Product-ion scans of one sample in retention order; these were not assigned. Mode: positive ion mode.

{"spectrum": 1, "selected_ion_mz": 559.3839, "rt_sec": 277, "moz": [272.1993,288.1942,270.1854,271.1864,273.2057,289.2004,159.0654,275.1801,298.2069,518.2330,177.1068,158.0621,287.1933,463.1186,258.2866,333.2240,130.0643,286.1817,274.1982,235.1162,240.0679], "abundance": [999,812,453,214,134,118,115,86,86,80,75,72,72,72,67,62,59,59,56,54,51]}

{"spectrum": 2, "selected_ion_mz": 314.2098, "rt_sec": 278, "moz": [314.2120,159.0672,268.2650,172.0747,188.0696,184.0758,158.0622,296.2044,160.0743,175.0661,176.0712,216.1018,174.0564,199.0914,210.0894,186.0872,185.0822,312.1920,173.0789,162.0572,146.0585,183.0691,269.2692,224.1037,198.0954,95.0864,202.0871,203.0890], "abundance": [999,410,278,272,160,151,150,135,118,109,83,79,76,70,70,56,52,52,51,47,46,44,43,42,37,35,31,30]}

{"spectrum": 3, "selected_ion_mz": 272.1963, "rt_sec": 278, "moz": [272.1999,159.0660,270.1845,184.0751,172.0744,186.0599,185.0827,175.0634,160.0705,200.0773,146.0623,173.0822,187.0580,147.0703,158.0602,168.0807,145.0524,201.0890,173.0168,188.0695,157.0861,244.1742,131.0549,270.3170,129.0705], "abundance": [999,459,346,233,225,208,164,128,66,62,51,49,49,32,32,30,28,27,25,25,20,20,19,19,18]}

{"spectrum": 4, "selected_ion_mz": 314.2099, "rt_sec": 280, "moz": [314.2109,159.0675,172.0760,184.0726,175.0604,188.0697,198.0926,162.0554,158.0594,296.1986,216.1033,268.2602,185.0804,173.0777,199.0965,160.0732,186.0858,176.0711,189.0770,146.0576,210.0888,183.0655,117.0539,174.0560,197.0726,200.1066,212.1050,312.2157], "abundance": [999,645,507,235,186,146,143,118,116,115,101,87,87,78,72,69,64,63,56,54,52,52,49,48,37,35,34,33]}

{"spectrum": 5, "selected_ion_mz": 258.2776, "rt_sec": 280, "moz": [175.0621,240.2688,258.2793,186.0510,147.0665,200.0768,188.0694,189.0678,202.0804,214.0873,241.2943,183.0774,198.0952,173.0839,143.0736,77.0418,176.0652,230.1486,236.1144], "abundance": [999,535,508,273,268,143,110,82,70,62,62,60,60,55,53,51,49,49,44]}

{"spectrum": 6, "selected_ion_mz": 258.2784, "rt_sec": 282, "moz": [175.0657,258.2799,240.2681,188.0718,104.0451,187.0552,158.0647,147.0678,241.2688,186.0496,148.0721,174.0551,212.2446,146.0588,201.0848,204.1059,226.2489,189.0831,199.0652,128.1452,135.9373,162.0665], "abundance": [999,628,381,314,150,142,119,105,96,94,88,68,62,53,53,51,51,49,45,43,43,43]}

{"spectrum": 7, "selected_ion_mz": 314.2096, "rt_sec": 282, "moz": [314.2121,159.0672,172.0750,175.0623,184.0746,188.0709,198.0892,160.0699,216.0978,158.0572,146.0606,296.2005,185.0831,200.1075,183.0687,162.0520,174.0561,176.0699,186.0855,212.1070,144.0419,312.1985,196.0682,199.1012,173.0796,224.1063,211.0947,226.1147], "abundance": [999,428,223,194,163,149,138,123,123,115,113,99,95,81,74,69,66,63,63,58,56,52,51,48,45,45,44,43]}

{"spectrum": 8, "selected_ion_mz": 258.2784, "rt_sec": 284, "moz": [175.0602,258.2776,186.0547,240.2670,146.0597,188.0739,104.0514,202.0799,172.0787,142.1599,158.0538,189.0761,200.1004,147.0730,176.0732,222.0020,226.2580,195.0741,212.2348], "abundance": [999,956,336,296,230,137,135,93,68,62,60,60,56,52,48,44,44,41,41]}

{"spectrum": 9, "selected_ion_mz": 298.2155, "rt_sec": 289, "moz": [298.2167,159.0679,172.0751,296.2042,184.0747,160.0724,173.0836,186.0894,185.0871,175.0598,210.0910,198.0945,158.0646,200.1035,174.0517,176.0733,211.0990,183.0689,196.0923,252.8247,214.1242,275.0741], "abundance": [999,295,237,103,97,81,78,68,43,37,34,32,24,24,24,23,20,15,14,14,13,13]}

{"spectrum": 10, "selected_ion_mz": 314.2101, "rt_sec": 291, "moz": [314.2106,159.0675,172.0732,175.0629,184.0767,188.0703,198.0892,162.0547,160.0744,176.0707,296.2036,158.0582,216.1013,199.0916,183.0677,185.0803,212.1042,210.0895,146.0626,202.0876,312.2255,174.0495,173.0833,186.0791,240.1331,200.1034,226.1195,254.1518], "abundance": [999,391,265,188,135,112,111,83,70,58,55,54,47,46,44,40,39,37,36,34,34,33,32,29,28,24,23,21]}

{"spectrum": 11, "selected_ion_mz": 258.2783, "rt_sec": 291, "moz": [175.0638,258.2780,240.2678,159.0715,147.0696,146.0605,256.3030,241.2733,186.0561,188.0623,158.0540,148.0720,176.0565,108.0486,151.9912,226.2583,198.0950,198.2296,190.9566,230.9613,242.2654,200.0646,128.1451,189.0764,72.0892,172.0705,199.2270], "abundance": [999,676,399,248,168,158,148,136,119,87,83,78,78,70,66,66,63,63,61,56,56,53,49,49,46,46,46]}

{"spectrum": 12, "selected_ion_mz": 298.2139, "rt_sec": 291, "moz": [298.2163,172.0766,159.0684,296.2012,184.0759,210.0914,185.0804,173.0811,183.0696,196.0740,175.0672,186.0903,174.0635,296.2889,160.0686,198.0927,156.0809,224.1068,146.0576,176.0703,211.0990,256.1806,229.1341,117.0606,158.0565,203.0871,205.2548,238.1262], "abundance": [999,398,359,298,211,124,101,88,86,70,66,56,53,45,42,41,40,38,38,36,32,28,26,26,24,24,23,23]}

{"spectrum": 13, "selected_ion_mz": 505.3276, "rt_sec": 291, "moz": [153.1275,503.3527,171.1384,189.1465,323.0862,83.0857,107.0817,181.1504,69.0695,97.0637,117.0951,279.0637,281.1118,93.0710,337.1683,385.1474,503.0118,109.0980,429.3020,280.2788,502.2800,438.1870,135.1233,154.1344,113.1357,115.0761,211.0667,287.0096], "abundance": [999,897,342,102,96,87,83,83,72,72,72,72,70,68,63,63,63,61,61,59,59,57,55,55,52,52,52,52]}

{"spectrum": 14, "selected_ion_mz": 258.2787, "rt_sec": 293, "moz": [258.2771,240.2698,175.0570,147.0685,241.2735,146.0564,256.3030,93.0525,188.0662,200.1096,158.0540,186.0907,198.9122,201.0846,159.0689,186.0282,242.2807,142.1676,213.1181,217.1006,189.0763], "abundance": [999,372,217,155,151,145,118,114,100,74,72,69,69,59,57,53,51,49,45,39,37]}

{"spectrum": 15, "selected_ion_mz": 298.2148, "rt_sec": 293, "moz": [298.2171,159.0667,185.0818,184.0750,172.0767,186.0897,173.0819,296.2025,168.0776,160.0739,175.0627,146.0607,210.0905,183.0685,198.0923,111.0102,145.0549,202.0853,214.0777,130.0570,158.0540,116.0491,197.0961,244.1241,132.0417,174.0479,211.0922,256.0479], "abundance": [999,398,295,274,199,133,86,71,69,50,48,43,42,39,39,29,25,24,24,23,22,22,22,22,21,20,20,19]}

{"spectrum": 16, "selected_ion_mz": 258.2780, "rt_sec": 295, "moz": [258.2744,175.0617,240.2659,188.0673,186.0607,147.0638,214.1620,171.0606,119.0762,252.9471,201.0760,109.0715,158.0623,162.0539,256.2967,242.2682,114.1279,203.1238,172.0876,237.2619,176.0657], "abundance": [999,697,506,228,187,139,136,126,109,109,105,102,102,102,102,85,82,82,78,75,71]}

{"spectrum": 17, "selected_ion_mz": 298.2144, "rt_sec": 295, "moz": [298.2176,159.0678,185.0831,172.0746,184.0770,186.0930,198.0929,296.2053,168.0809,175.0633,173.0884,160.0655,212.1055,145.0475,243.9852,187.0973,210.0822,128.0948,214.1186,174.0775,110.1124,224.1066,170.0617,201.1031,154.0572,178.0414,182.0956,243.1595], "abundance": [999,297,192,189,183,96,88,82,54,32,29,26,26,25,23,20,20,19,18,18,17,17,16,15,14,14,14,14]}

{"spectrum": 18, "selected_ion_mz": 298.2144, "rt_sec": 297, "moz": [298.2159,159.0677,184.0746,172.0753,185.0832,296.2010,186.0854,210.0886,168.0800,198.0938,173.0775,199.0960,211.0988,196.0759,160.0664,162.0541,183.0662,214.1156,272.1440,174.0499,158.0598,174.9677,187.0949,156.0893], "abundance": [999,294,227,141,120,115,96,67,57,35,34,34,21,20,20,19,19,19,18,17,17,13,13,12]}

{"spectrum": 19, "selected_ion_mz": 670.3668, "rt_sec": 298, "moz": [315.1036,503.2507,381.2615,211.1326,527.3127,333.1245,263.0417,286.1946,317.1228,169.0440,221.1111,129.0562,316.1133,153.1319,205.0910,382.2767,391.1573,409.1729,71.0488,111.0442,586.3904,610.2754,158.9934,219.0165,223.0489,357.1958,412.8885,299.1220], "abundance": [999,556,445,274,260,198,190,142,134,119,109,93,93,89,89,80,80,76,74,74,74,74,72,72,70,70,70,68]}

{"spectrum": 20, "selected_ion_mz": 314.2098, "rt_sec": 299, "moz": [314.2112,175.0623,159.0674,186.0856,198.0901,188.0698,184.0745,146.0619,172.0772,162.0546,147.0648,312.2267,174.0574,245.1034,160.0701,158.0627,176.0703,183.0678,298.2184,212.1039,171.0689,227.0934,189.0698,272.1775,81.0706,199.0879,216.0925,144.0435], "abundance": [999,284,249,132,115,112,102,102,85,81,67,63,57,57,53,45,37,37,37,32,22,21,20,20,19,19,18,18]}

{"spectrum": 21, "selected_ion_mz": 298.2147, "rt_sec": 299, "moz": [298.2159,184.0761,159.0681,172.0739,185.0806,186.0887,173.0844,198.0907,168.0802,296.1957,145.0506,183.0668,258.0718,170.0596,210.0851,175.0602,160.0742], "abundance": [999,285,270,201,179,59,39,37,31,25,17,14,14,13,13,12,12]}

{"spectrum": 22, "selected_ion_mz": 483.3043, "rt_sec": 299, "moz": [483.3049,480.2889,243.1594,333.1778,341.2777,437.2632,480.8016,385.2729,227.0550,277.0764,481.2085,89.0631,235.1700,289.1737,163.0208,461.3239,133.0839,209.0991,217.1761,348.2048,402.2589,257.1306,346.1938,378.0381,441.2710,200.1189,287.1622,322.2965], "abundance": [999,80,76,60,59,50,50,41,39,38,38,37,35,35,34,34,33,33,33,33,33,31,30,30,30,29,29,28]}

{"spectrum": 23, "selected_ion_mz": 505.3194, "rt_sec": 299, "moz": [503.3560,153.1259,505.3214,171.1351,135.1198,172.1405,97.0668], "abundance": [999,421,243,143,115,43,42]}

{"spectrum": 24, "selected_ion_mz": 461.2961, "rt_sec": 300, "moz": [459.3314,461.2932,458.7946,458.2827,438.2634,133.0839,144.0741,271.1771,249.1238], "abundance": [999,474,126,100,71,53,44,44,42]}

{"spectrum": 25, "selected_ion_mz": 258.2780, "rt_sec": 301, "moz": [258.2788,175.0607,240.2691,188.0735,176.0703,147.0679,186.0546,189.0677,183.0600,146.0581,200.0646,184.0617,241.2747,158.0621,159.0654,254.9477,160.0476,202.0802], "abundance": [999,507,452,113,103,98,98,60,58,52,52,50,50,43,43,43,36,33]}

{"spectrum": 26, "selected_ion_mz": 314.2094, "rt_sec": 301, "moz": [314.2108,175.0633,159.0689,188.0708,198.0902,312.2285,162.0544,172.0754,184.0744,212.1083,185.0832,146.0590,158.0621,174.0567,186.0800,189.0762,298.2159,176.0672,160.0709,245.0985,183.0664,156.0788,296.2061,199.0910,147.0695,173.0783,130.0640,200.0984], "abundance": [999,200,190,164,115,82,81,80,68,64,58,57,53,53,47,42,35,34,33,31,30,27,25,23,22,21,21,18]}

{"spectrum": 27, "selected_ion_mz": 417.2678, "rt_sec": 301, "moz": [415.3032,307.0202,136.9199,289.0145,414.7417,246.1201,302.0055,377.7404,392.7528,117.0882,300.0149], "abundance": [999,112,72,60,56,46,46,45,45,44,41]}

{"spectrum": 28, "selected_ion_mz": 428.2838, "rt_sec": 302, "moz": [322.3063,323.3132,324.3134,165.0207,215.1329,227.0932,277.1822,133.0838,219.0963,403.2307,207.0578,379.9736,238.0673,135.1136,347.1310,189.0414,409.1915,424.1144,121.1016,310.0337,377.2026,236.0652,385.2601,425.2177], "abundance": [999,270,162,144,129,126,126,119,115,111,104,104,101,97,97,93,90,86,72,72,72,68,68,68]}

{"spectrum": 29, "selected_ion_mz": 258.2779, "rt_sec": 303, "moz": [175.0628,258.2798,146.0553,186.0561,240.2691,147.0694,188.0691,198.8222,145.0241,189.0724,131.0693,174.0493,176.0670,117.0675,256.3029,187.0571,163.0287,242.7218], "abundance": [999,650,501,463,457,270,249,129,111,103,94,94,82,70,64,59,56,56]}

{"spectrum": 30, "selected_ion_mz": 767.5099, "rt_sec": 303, "moz": [767.5163,429.3282,260.2261,258.2815,765.0217,171.1436,414.2611,287.1714,387.3018,195.0030,401.2616,447.2083,437.2108,597.2895,299.9926,312.0906,300.2244,524.1843,341.2653], "abundance": [999,69,38,37,29,28,28,27,27,27,22,22,21,21,20,20,19,17,16]}

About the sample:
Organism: Pseudomonas aeruginosa
Acquired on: microTOF LC
Preparation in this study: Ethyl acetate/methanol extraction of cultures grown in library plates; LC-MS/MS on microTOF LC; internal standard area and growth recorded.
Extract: ethyl acetate/methanol
Genotype: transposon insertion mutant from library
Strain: PA14
Title: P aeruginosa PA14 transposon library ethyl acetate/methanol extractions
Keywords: proteomics
Repository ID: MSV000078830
